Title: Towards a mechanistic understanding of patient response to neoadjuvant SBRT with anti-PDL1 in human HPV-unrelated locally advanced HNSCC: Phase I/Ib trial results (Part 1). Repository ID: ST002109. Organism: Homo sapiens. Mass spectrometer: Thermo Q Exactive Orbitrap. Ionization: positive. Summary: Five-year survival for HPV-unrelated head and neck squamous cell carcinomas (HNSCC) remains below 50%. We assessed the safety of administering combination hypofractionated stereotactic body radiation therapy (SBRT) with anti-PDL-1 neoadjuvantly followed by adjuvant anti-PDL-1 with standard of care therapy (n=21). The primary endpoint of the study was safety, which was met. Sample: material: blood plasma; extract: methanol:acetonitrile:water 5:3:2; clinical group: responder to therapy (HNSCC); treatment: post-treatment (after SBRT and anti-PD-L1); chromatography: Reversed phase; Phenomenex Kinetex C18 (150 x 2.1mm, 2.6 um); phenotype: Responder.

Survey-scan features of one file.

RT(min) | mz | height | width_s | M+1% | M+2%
1.72 | 146.060 | 5.2e5 | 2 | - | -
1.72 | 554.176 | 5.0e5 | 63 | 50 | 36
1.72 | 111.044 | 3.9e5 | 2 | - | -
1.72 | 147.065 | 3.6e5 | 2 | - | -
1.73 | 205.097 | 1.6e7 | 2 | 12 | -
1.73 | 188.070 | 1.5e7 | 2 | 11 | -
1.73 | 261.144 | 3.7e5 | 2 | - | -
1.73 | 159.092 | 3.6e5 | 2 | - | -
1.73 | 181.072 | 2.2e6 | 2 | 7 | -
1.73 | 209.138 | 6.7e5 | 2 | - | -
1.73 | 628.194 | 4.4e5 | 45 | 60 | -
1.74 | 123.081 | 7.2e5 | 2 | - | -
1.74 | 169.086 | 6.5e5 | 2 | - | -
1.74 | 151.075 | 6.1e5 | 2 | - | -
1.74 | 300.201 | 5.8e5 | 2 | 12 | -
1.74 | 111.040 | 4.5e5 | 27 | - | -
1.74 | 151.096 | 3.9e5 | 67 | - | -
1.74 | 344.228 | 8.9e5 | 1 | 18 | -
1.74 | 253.164 | 8.5e5 | 2 | - | -
1.74 | 505.907 | 8.0e5 | 2 | - | -
1.75 | 246.170 | 9.6e5 | 1 | - | -
1.75 | 104.107 | 9.6e5 | 2 | 5 | -
1.75 | 154.990 | 7.4e5 | 3 | - | -
1.75 | 167.013 | 6.7e5 | 2 | 8 | -
1.75 | 388.254 | 5.8e5 | 1 | - | -
1.75 | 182.985 | 5.8e5 | 2 | - | -
1.75 | 111.021 | 4.5e5 | 3 | - | -
1.76 | 227.175 | 1.4e6 | 1 | 12 | -
1.76 | 102.034 | 1.3e6 | 3 | - | -
1.76 | 94.046 | 4.7e5 | 3 | - | -
1.76 | 486.864 | 4.5e5 | 2 | - | -
1.76 | 130.159 | 4.2e5 | 2 | - | -
1.76 | 432.280 | 3.8e5 | 1 | - | -
1.76 | 139.075 | 2.8e6 | 3 | 9 | -
1.76 | 223.154 | 5.8e5 | 1 | - | -
1.77 | 245.095 | 3.6e5 | 2 | - | -
1.78 | 195.088 | 4.6e6 | 2 | 8 | -
1.78 | 129.102 | 1.6e6 | 2 | 6 | -
1.78 | 265.118 | 1.1e6 | 2 | 13 | -
1.78 | 267.180 | 4.1e5 | 2 | - | -
